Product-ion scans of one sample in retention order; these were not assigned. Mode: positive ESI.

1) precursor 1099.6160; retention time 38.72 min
strong (>30%): 314.310 441.020 491.038 509.049
medium (5-30%): 112.968 216.236 237.136 453.021 473.027 786.328 810.539

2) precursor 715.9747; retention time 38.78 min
strong (>30%): 356.780 384.775 399.763 426.822 441.808 468.868 483.856 510.915 514.838 578.929
medium (5-30%): 374.789 383.781 400.769 425.835 430.743 472.790 495.840 536.884 542.904 564.879 591.938 605.989

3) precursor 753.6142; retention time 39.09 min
strong (>30%): 184.073
medium (5-30%): 185.076 186.077
weak (<5%): 85.899 86.096 136.839 308.983 333.744 433.029 570.549

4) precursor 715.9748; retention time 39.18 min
strong (>30%): 356.781 384.776 399.763 426.823 441.810 468.870 483.857 510.917 514.840 542.908 578.929
medium (5-30%): 371.771 372.775 400.770 425.833 442.825 495.843 526.914 563.943 564.884 591.938 605.992

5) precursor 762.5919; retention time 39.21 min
strong (>30%): 184.073
medium (5-30%): 185.076 186.077
weak (<5%): 86.096 134.162 159.122 325.779 406.682

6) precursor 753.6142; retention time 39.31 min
strong (>30%): 184.073
medium (5-30%): 185.077 186.078
weak (<5%): 86.096 570.548

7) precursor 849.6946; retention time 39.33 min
strong (>30%): 849.693
medium (5-30%): 184.073 549.483 567.442 571.467 593.456 595.469 621.484
weak (<5%): 273.939 392.785 597.797

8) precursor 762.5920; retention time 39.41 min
strong (>30%): 184.073
medium (5-30%): 185.077 186.078
weak (<5%): 86.096

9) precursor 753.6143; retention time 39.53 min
strong (>30%): 184.073
medium (5-30%): 185.076 186.078
weak (<5%): 86.096 223.033 412.456 496.446 509.457 510.462 538.491 570.549

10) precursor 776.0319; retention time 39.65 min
strong (>30%): 356.780 384.775 426.822 468.870 483.856 510.916 514.839 542.907 578.930 605.990 715.978
medium (5-30%): 399.764 400.771 441.810 495.843 515.848 526.912 537.892 541.907 552.968 564.878 591.941

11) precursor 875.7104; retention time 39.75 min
strong (>30%): 875.707
medium (5-30%): 184.073 305.981 573.490 575.498 595.467 597.486 619.469 621.494
weak (<5%): 166.096 306.772

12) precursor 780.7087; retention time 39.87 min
strong (>30%): 146.981 184.073 597.487
medium (5-30%): 86.096 509.458 521.454 575.504 721.479
weak (<5%): 72.094 95.086 97.101 106.029 109.100 123.116 178.176 389.111 523.474 535.471 537.492

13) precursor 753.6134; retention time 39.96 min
strong (>30%): 184.073
medium (5-30%): 185.076 186.077
weak (<5%): 86.096

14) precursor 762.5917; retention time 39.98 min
strong (>30%): 184.073
medium (5-30%): 185.076 186.077
weak (<5%): 86.096

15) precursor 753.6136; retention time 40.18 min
strong (>30%): 184.073
medium (5-30%): 185.076 186.078
weak (<5%): 86.096 570.549

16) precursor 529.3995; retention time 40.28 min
strong (>30%): 104.107 184.073
medium (5-30%): 102.128 529.400
weak (<5%): 208.027

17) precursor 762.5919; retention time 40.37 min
strong (>30%): 184.073
medium (5-30%): 185.076 186.077
weak (<5%): 125.000 125.089 631.194 762.588

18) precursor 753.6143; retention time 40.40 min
strong (>30%): 184.073
medium (5-30%): 185.076 186.078
weak (<5%): 86.096 570.548

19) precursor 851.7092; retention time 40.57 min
strong (>30%): 94.861 95.085 184.072 326.110 549.484 550.491 551.491 570.455 571.461 572.474 573.479 576.509 577.517 596.470 597.475 599.492
medium (5-30%): 81.111 98.018 270.728

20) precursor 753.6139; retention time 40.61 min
strong (>30%): 184.073
medium (5-30%): 185.076 186.078 570.549
weak (<5%): 124.999 215.161 237.035 241.120 292.989 466.876

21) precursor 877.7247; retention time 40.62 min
strong (>30%): 184.073 577.512
medium (5-30%): 81.070 148.981 174.180 185.077 285.220 566.984 576.503 596.471 597.480 599.496 603.525 625.508

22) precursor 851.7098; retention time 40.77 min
strong (>30%): 851.709
medium (5-30%): 184.072 549.488 571.468 573.488 575.501 595.471 597.484
weak (<5%): 82.943 94.931 95.085 547.469 569.450 623.501

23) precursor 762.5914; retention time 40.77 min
strong (>30%): 184.073
medium (5-30%): 185.076 186.078
weak (<5%): 86.096 762.595

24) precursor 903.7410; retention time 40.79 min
strong (>30%): 81.070 95.086 102.127 160.834 184.075 337.407 368.403 600.510 601.514 602.523 603.526 622.487 623.492 624.502 625.511 693.935

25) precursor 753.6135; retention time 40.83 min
strong (>30%): 184.073
medium (5-30%): 185.076 186.077 570.553
weak (<5%): 86.096

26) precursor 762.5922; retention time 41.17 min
strong (>30%): 184.073
medium (5-30%): 185.077 186.078
weak (<5%): 86.096 762.601

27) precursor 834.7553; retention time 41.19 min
strong (>30%): 184.073
medium (5-30%): 86.096 536.483 537.484 550.495 551.496 563.501 565.517 576.508 577.515
weak (<5%): 83.085 95.085 97.101 121.102 124.999 185.077 500.571 535.474 562.492 564.507 590.524 653.602

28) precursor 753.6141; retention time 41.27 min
strong (>30%): 184.073
medium (5-30%): 185.076 186.078
weak (<5%): 86.096 244.124 382.775 570.549

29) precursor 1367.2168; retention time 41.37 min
strong (>30%): 134.018 134.029 267.257 394.908 1320.310

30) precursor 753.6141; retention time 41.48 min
strong (>30%): 184.073
medium (5-30%): 185.076 186.077
weak (<5%): 86.096 458.856 570.551

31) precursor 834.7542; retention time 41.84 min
strong (>30%): 184.073
medium (5-30%): 86.096 571.555 572.555 593.533 594.537
weak (<5%): 85.095 92.971 92.976 95.085 185.075 210.834 524.475 592.532 653.606

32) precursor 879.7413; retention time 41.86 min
strong (>30%): 879.740
medium (5-30%): 74.060 184.073 575.503 597.486 603.532 625.510
weak (<5%): 185.076 378.217 427.715 800.726

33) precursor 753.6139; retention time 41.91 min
strong (>30%): 184.073
medium (5-30%): 185.076 186.078 570.550
weak (<5%): 86.096 249.752

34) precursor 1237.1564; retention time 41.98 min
strong (>30%): 101.924 117.035 184.933 350.375 369.352 611.167 622.404

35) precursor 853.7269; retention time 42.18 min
strong (>30%): 853.726
medium (5-30%): 184.073 551.502 573.489 575.504 597.487
weak (<5%): 109.101 526.916

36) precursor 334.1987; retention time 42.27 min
strong (>30%): 334.199
weak (<5%): 79.094 87.044 214.264

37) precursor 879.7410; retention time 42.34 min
strong (>30%): 95.085 121.101 184.073 240.120 248.738 296.236 385.380 576.503 577.512 579.526 598.486 599.493 601.511 602.517 624.499 625.506

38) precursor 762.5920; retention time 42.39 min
strong (>30%): 184.073
medium (5-30%): 185.076 186.077
weak (<5%): 86.096

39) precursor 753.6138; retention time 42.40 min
strong (>30%): 184.073
medium (5-30%): 185.076 186.078 570.555
weak (<5%): 86.096 98.996 515.016 593.013

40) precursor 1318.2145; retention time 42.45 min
strong (>30%): 111.955 164.907 278.108 284.035 357.420

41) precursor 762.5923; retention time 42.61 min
strong (>30%): 184.073
medium (5-30%): 185.077 186.078
weak (<5%): 86.096 762.589

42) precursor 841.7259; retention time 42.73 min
strong (>30%): 841.723
medium (5-30%): 95.085 184.073 537.487 559.473 563.502 577.514 585.487 599.503
weak (<5%): 75.985 83.068 116.027 161.949 194.937 228.957 592.356 597.733 721.663

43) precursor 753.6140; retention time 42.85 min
strong (>30%): 184.073
medium (5-30%): 112.038 185.076 186.077 354.786 382.781 570.546

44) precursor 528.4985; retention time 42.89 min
strong (>30%): 102.127
medium (5-30%): 88.334 90.039 150.243 150.253 150.265 150.275 181.573

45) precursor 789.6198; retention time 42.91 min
strong (>30%): 184.073
medium (5-30%): 185.076 186.078
weak (<5%): 86.096 125.000

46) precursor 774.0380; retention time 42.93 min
strong (>30%): 314.305 508.921
medium (5-30%): 354.784 382.779 397.768 398.773 424.826 439.814 466.874 481.861 512.842 513.850 524.913 540.911 550.962 576.935 589.940 603.992 713.980
weak (<5%): 239.095 440.822 470.797

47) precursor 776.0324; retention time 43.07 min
strong (>30%): 384.775 426.822 441.810 468.869 483.856 510.916 514.838 542.907 578.929 605.990
medium (5-30%): 356.780 399.763 400.769 484.863 495.844 515.846 526.911 552.962 563.947 564.883 591.941 715.975

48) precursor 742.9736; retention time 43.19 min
strong (>30%): 74.963 178.185 184.073 238.735 453.817 469.533 537.911

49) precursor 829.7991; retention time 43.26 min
strong (>30%): 523.471 570.547
medium (5-30%): 95.085 184.072 225.219
weak (<5%): 81.070 83.085 272.295

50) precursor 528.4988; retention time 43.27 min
strong (>30%): 102.127
medium (5-30%): 85.101 181.566 181.586
weak (<5%): 80.538 101.652 101.700 110.863 178.478

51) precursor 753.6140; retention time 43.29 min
strong (>30%): 184.073
medium (5-30%): 185.076 186.077 570.546
weak (<5%): 134.921 330.284 361.193 382.709 497.337 657.141

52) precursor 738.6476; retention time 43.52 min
strong (>30%): 184.073
medium (5-30%): 185.076
weak (<5%): 78.094 189.807 335.366 352.253

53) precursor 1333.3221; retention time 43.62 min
strong (>30%): 369.352
medium (5-30%): 147.117 260.984 740.136

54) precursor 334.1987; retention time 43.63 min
strong (>30%): 334.199
medium (5-30%): 54.227 181.566 181.587
weak (<5%): 54.230 69.367 73.680 93.354 317.173

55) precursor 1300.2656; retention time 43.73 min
strong (>30%): 129.060 237.079 274.125 329.788 356.764 369.351 381.099 498.138 592.720 697.857 1147.421

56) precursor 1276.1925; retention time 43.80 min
strong (>30%): 181.579
medium (5-30%): 91.285 104.438 109.723 207.465 217.253 221.551 265.593 310.457 369.351 485.101

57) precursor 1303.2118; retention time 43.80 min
strong (>30%): 181.576
medium (5-30%): 99.524 110.237 122.040 134.253 369.482 1181.113
weak (<5%): 96.866

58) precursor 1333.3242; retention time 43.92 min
strong (>30%): 94.950 99.859 161.807 232.935 463.089 737.025 948.491

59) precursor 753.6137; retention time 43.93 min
strong (>30%): 184.073
medium (5-30%): 185.076
weak (<5%): 86.096 124.999

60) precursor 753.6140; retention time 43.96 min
strong (>30%): 184.073
medium (5-30%): 185.076 186.078
weak (<5%): 86.096 125.000 162.021 193.926 436.093 570.550

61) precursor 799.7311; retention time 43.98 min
strong (>30%): 142.086 184.073
medium (5-30%): 112.150 308.734 440.104 668.313 766.158

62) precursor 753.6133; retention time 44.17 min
strong (>30%): 184.073
medium (5-30%): 185.077 186.078
weak (<5%): 86.096 230.950 257.018 299.169 714.720

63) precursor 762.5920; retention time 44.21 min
strong (>30%): 184.073
medium (5-30%): 185.076 186.077
weak (<5%): 86.096 736.305 762.584

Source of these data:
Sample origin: Homo sapiens
Acquired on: Orbitrap Eclipse
Study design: Lipidomics of NIST SRM 1950 reference plasma was used to test a capillary LC/nanoelectrospray method on an Orbitrap Tribrid instrument. MS/MS acquisition in the Orbitrap analyzer was compared with acquisition in the quadrupole linear ion trap (QLT), each in triplicate.
Material: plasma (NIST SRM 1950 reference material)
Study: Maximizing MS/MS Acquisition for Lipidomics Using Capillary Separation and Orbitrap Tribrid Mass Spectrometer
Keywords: lipidomics, nanoLC, tribrid instrument
